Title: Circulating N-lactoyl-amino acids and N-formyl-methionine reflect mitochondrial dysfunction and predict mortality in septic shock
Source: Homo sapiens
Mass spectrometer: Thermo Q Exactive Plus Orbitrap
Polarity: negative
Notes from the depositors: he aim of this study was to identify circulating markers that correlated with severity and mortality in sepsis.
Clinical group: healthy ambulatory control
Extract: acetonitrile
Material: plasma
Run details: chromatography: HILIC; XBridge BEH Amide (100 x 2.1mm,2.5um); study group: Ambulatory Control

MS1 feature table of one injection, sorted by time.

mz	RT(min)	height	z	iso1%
158.034	5.18	1.4e5	-	-
171.028	5.18	1.4e5	-	-
210.071	5.18	1.1e5	-	-
565.229	5.18	1.1e5	-	-
226.084	5.18	1.0e5	-	-
282.084	5.20	5.3e5	-	-
324.072	5.20	5.1e5	-	-
253.057	5.20	5.1e5	-	-
156.027	5.20	4.3e5	-	-
127.001	5.20	4.2e5	-	-
181.029	5.20	4.1e5	-	-
559.209	5.20	4.1e5	-	-
329.109	5.20	3.6e5	-	-
547.169	5.20	3.4e5	-	-
171.041	5.20	2.1e5	-	-
552.192	5.20	1.7e5	-	-
425.142	5.20	1.7e5	-	-
177.077	5.20	1.7e5	-	-
307.084	5.20	1.6e5	-	-
381.150	5.20	1.6e5	-	-
186.077	5.20	1.6e5	-	-
110.025	5.20	1.3e5	-	-
495.224	5.22	8.8e5	1	29
321.113	5.22	7.2e5	-	-
378.151	5.22	7.2e5	-	-
553.189	5.22	5.4e5	1	19
215.067	5.22	3.8e5	-	-
282.119	5.22	3.6e5	-	-
259.077	5.22	3.6e5	-	-
369.110	5.22	3.0e5	-	-
112.986	5.22	2.8e5	-	-
288.140	5.22	2.6e5	-	-
305.023	5.22	2.4e5	-	-
162.041	5.22	2.2e5	-	-
303.113	5.22	1.7e5	-	-
159.066	5.22	1.1e5	-	-
76.028	5.22	1.1e5	-	-
193.072	5.24	4.9e5	-	-
125.018	5.24	3.8e5	-	-
135.037	5.24	2.1e5	-	-
133.014	5.24	1.6e5	-	-
125.036	5.24	1.1e5	-	-
145.014	5.26	8.1e5	-	-
342.119	5.26	7.6e5	-	-
183.029	5.26	5.3e5	-	-
265.093	5.26	3.5e5	-	-
286.025	5.26	2.9e5	-	-
117.929	5.26	2.2e5	-	-
157.037	5.26	1.2e5	-	-
283.264	5.26	1.1e5	-	-
144.046	5.26	5.6e4	-	-
245.043	5.28	6.1e5	-	-
200.986	5.28	4.5e5	-	-
278.981	5.28	3.2e5	-	-
158.082	5.28	3.2e5	-	-
446.153	5.28	3.1e5	-	-
343.995	5.28	2.9e5	-	-
285.002	5.28	2.5e5	-	-
350.061	5.28	2.3e5	-	-
334.842	5.28	1.9e5	-	-
225.088	5.28	1.6e5	-	-
230.103	5.28	1.3e5	-	-
112.999	5.28	1.3e5	-	-
97.005	5.28	1.3e5	-	-
199.007	5.28	1.0e5	-	-
345.069	5.28	8.5e4	-	-
193.035	5.28	7.7e4	-	-
199.170	5.28	7.1e4	-	-
266.946	5.30	8.6e5	-	-
83.764	5.30	2.2e5	-	-
187.098	5.30	1.8e5	-	-
96.960	5.30	1.8e5	-	-
181.001	5.30	1.5e5	-	-
98.061	5.30	1.3e5	-	-
88.988	5.30	9.8e4	-	-
157.087	5.30	5.0e4	-	-
144.030	5.32	6.8e5	-	-
167.094	5.32	4.0e5	-	-
134.895	5.32	1.2e5	-	-
114.934	5.32	7.4e4	-	-
114.936	5.32	5.2e4	-	-
127.015	5.32	4.0e4	-	-
329.099	5.34	8.1e5	-	-
373.006	5.34	6.9e5	-	-
191.020	5.34	6.4e5	-	-
189.003	5.34	5.4e5	-	-
147.030	5.34	5.3e5	-	-
129.019	5.34	5.3e5	-	-
211.028	5.34	4.4e5	-	-
322.083	5.34	4.1e5	-	-
563.015	5.34	2.7e5	-	-
328.103	5.34	2.2e5	-	-
123.902	5.34	8.2e4	-	-
379.146	5.36	7.4e5	-	-
315.093	5.36	5.5e5	-	-
372.130	5.36	5.4e5	-	-
155.046	5.36	5.4e5	-	-
366.109	5.36	4.9e5	-	-
160.062	5.36	4.1e5	-	-
321.113	5.36	3.4e5	-	-
